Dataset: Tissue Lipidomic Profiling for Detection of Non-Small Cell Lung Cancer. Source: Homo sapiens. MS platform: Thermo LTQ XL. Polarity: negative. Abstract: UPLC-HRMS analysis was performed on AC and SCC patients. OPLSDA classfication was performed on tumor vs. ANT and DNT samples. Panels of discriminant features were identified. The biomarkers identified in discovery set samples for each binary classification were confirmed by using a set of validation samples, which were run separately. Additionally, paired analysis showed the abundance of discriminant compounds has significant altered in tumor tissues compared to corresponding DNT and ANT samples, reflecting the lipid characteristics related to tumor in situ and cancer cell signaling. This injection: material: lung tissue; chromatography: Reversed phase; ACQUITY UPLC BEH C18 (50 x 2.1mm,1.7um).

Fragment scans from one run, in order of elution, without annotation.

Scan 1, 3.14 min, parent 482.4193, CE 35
strong (>30%): 67.9636 78.9575 135.8485 140.0105 207.9556

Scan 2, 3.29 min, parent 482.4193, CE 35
strong (>30%): 65.9931 71.8867 132.0725 140.0107 258.7931 265.1991 280.8554 401.4175 447.3129 471.0175

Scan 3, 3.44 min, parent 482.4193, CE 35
strong (>30%): 68.0959 83.9353 104.0282 139.0057 343.7860 347.3675

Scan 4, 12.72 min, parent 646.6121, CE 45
strong (>30%): 55.0276 102.0201 103.0146 109.0380 335.9249 440.7213 556.0226

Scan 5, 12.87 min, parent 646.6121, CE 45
strong (>30%): 75.0610 94.1028 181.8790 185.0794

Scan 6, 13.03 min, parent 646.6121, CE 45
strong (>30%): 91.4875 282.6102
medium (5-30%): 51.2986 54.2607 56.1105 73.4349 73.7687 76.6712 88.0656 242.4550

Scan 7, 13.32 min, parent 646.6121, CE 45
strong (>30%): 55.9425 125.0984 265.1786 389.3671 422.0035 511.9138

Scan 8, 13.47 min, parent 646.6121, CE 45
strong (>30%): 74.1032 96.0099 100.1322 255.2312 588.3349

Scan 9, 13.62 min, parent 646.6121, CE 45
strong (>30%): 58.9433 148.8478 205.2128 255.2336 324.9691

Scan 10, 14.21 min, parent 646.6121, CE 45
strong (>30%): 255.2330 258.1724 298.7479 333.8542 360.2756 390.3776 392.3908 559.6468

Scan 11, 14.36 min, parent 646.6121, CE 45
strong (>30%): 66.0788 199.1297 454.8512 525.1177 536.2938
